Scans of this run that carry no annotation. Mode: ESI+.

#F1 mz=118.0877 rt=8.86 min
-----
(118.088 1000);
(104.168 115);
(90.473 106);
(76.680 40)
-----

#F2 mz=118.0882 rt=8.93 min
-----
(118.087 1000);
(100.078 153)
-----

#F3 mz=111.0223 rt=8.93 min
-----
(109.084 771);
(109.047 354);
(109.020 583);
(101.013 771);
(99.947 542);
(99.001 511);
(88.011 1000);
(79.004 646)
-----

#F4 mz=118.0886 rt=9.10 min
-----
(118.088 1000);
(85.620 26);
(80.780 103)
-----

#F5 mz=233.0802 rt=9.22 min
-----
(233.078 1000);
(215.126 99);
(179.997 11);
(177.920 106);
(173.111 57);
(151.945 34);
(147.907 44);
(127.022 89)
-----

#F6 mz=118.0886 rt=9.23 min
-----
(118.089 1000);
(116.575 207);
(100.074 112);
(82.456 185)
-----

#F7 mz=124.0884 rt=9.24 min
-----
(124.089 1000);
(98.978 29)
-----

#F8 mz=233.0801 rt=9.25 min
-----
(233.080 1000);
(231.113 108);
(222.160 108);
(208.913 116);
(190.897 69);
(176.076 30);
(173.131 80);
(162.132 102);
(156.082 53);
(132.960 80);
(101.137 21);
(99.079 57);
(97.968 99)
-----

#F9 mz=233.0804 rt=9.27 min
-----
(233.080 1000);
(197.113 56);
(191.098 105);
(190.913 49);
(187.055 129);
(175.987 122);
(111.129 60);
(84.081 112)
-----

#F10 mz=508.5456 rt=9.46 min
-----
(508.546 1000);
(487.816 41);
(365.146 34);
(337.105 36);
(334.809 37);
(284.297 64);
(283.233 55);
(276.799 34);
(266.882 36);
(256.262 164);
(254.215 36);
(254.142 32);
(251.134 33);
(205.116 39);
(193.092 31);
(172.118 36);
(168.081 40);
(166.090 36);
(165.161 33);
(151.076 36);
(142.940 38);
(139.153 40)
-----

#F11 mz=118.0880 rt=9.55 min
-----
(118.088 1000);
(78.651 194)
-----

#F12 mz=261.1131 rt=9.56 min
-----
(259.292 730);
(243.174 1000);
(228.892 857);
(220.876 556);
(215.114 698);
(203.914 540);
(168.087 921);
(153.016 1000);
(105.035 889)
-----

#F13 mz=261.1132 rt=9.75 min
-----
(261.116 1000);
(244.129 137);
(243.158 63);
(231.189 35);
(225.783 92);
(225.141 127);
(219.089 69);
(219.001 19);
(215.065 56);
(200.805 100);
(200.116 28);
(184.103 76);
(138.105 79);
(109.076 77);
(86.964 93);
(80.950 106)
-----

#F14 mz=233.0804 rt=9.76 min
-----
(233.080 1000);
(207.102 102);
(201.110 106);
(200.856 65);
(200.048 27);
(196.140 74);
(196.098 81);
(190.897 106);
(189.116 61);
(162.203 106);
(151.152 124);
(98.033 95);
(88.878 11)
-----

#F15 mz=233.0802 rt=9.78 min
-----
(233.081 1000);
(231.225 25);
(202.955 77);
(197.915 76);
(190.897 19);
(183.860 65);
(174.064 54);
(139.074 57);
(139.046 7);
(121.015 71)
-----

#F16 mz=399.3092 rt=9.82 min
-----
(399.311 1000);
(397.300 86);
(397.264 73);
(379.347 41);
(355.197 58);
(350.231 79);
(337.244 61);
(337.106 74);
(299.155 93);
(292.859 38);
(271.052 71);
(265.902 56);
(251.084 73);
(196.884 61);
(158.974 79);
(156.811 53);
(156.137 117);
(129.843 99);
(127.112 83)
-----

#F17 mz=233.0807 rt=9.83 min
-----
(233.081 1000);
(231.189 19);
(217.192 41);
(208.912 36);
(207.114 73);
(191.901 54);
(191.128 53);
(190.906 121);
(190.831 66);
(177.014 30);
(176.063 48);
(175.115 50);
(165.001 50);
(107.968 37)
-----

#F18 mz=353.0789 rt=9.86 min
-----
(351.216 1000);
(351.150 104);
(337.210 301);
(335.322 109);
(334.307 279);
(333.206 432);
(312.978 33);
(310.034 131);
(308.842 240);
(288.861 208);
(223.150 339);
(216.932 219);
(197.155 279);
(191.139 158);
(179.847 33);
(173.171 262);
(166.929 312);
(165.087 306);
(158.961 333);
(139.113 279);
(93.070 284)
-----

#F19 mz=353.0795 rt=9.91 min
-----
(351.216 1000);
(335.869 105);
(334.311 250);
(333.294 532);
(333.204 444);
(319.188 460);
(308.206 452);
(308.144 492);
(294.944 444);
(284.811 73);
(246.250 306);
(230.132 290);
(227.151 97);
(212.846 186);
(192.135 331);
(178.878 339);
(152.131 524);
(110.029 89);
(96.943 299);
(87.983 516)
-----

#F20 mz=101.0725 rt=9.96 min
-----
(101.073 1000);
(98.008 361);
(89.004 206);
(83.961 194);
(79.021 194)
-----

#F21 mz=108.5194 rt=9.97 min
-----
(105.020 95);
(100.021 104);
(99.949 74);
(99.013 94);
(98.974 61);
(98.015 335);
(97.012 98);
(96.859 51);
(96.013 178);
(95.013 83);
(94.081 74);
(90.993 86);
(90.951 83);
(89.007 110);
(88.009 106);
(87.005 1000);
(86.009 123);
(77.997 170)
-----

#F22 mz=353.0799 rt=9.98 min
-----
(353.083 1000);
(351.180 135);
(320.381 145);
(313.020 147);
(303.180 114);
(300.852 122);
(289.077 114);
(270.878 114);
(268.794 116);
(266.904 110);
(264.878 106);
(258.885 131);
(253.862 135);
(252.891 127);
(246.867 114);
(238.887 116);
(238.018 112);
(230.201 104);
(230.143 124);
(219.925 108);
(215.038 125);
(168.922 124)
-----

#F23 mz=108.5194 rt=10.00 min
-----
(105.013 39);
(100.941 33);
(99.017 116);
(98.016 198);
(97.035 30);
(96.011 328);
(95.012 40);
(89.007 32);
(87.052 37);
(87.005 1000);
(86.030 31);
(86.007 170);
(82.998 72);
(82.000 40);
(81.940 51);
(79.930 37);
(78.000 287)
-----

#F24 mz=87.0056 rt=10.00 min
-----
(87.006 1000);
(78.000 270);
(77.023 241);
(77.004 378);
(76.934 115)
-----

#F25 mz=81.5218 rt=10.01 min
-----
(79.090 212);
(79.020 1000)
-----

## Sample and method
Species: Homo sapiens
Mass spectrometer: maXis
Preparation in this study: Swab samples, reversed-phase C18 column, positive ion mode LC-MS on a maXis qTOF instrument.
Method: C18 column, positive mode, maXis
Material: skin swab, head
Project: Surferbiome Morocco
Tags: surferbiome, americangut
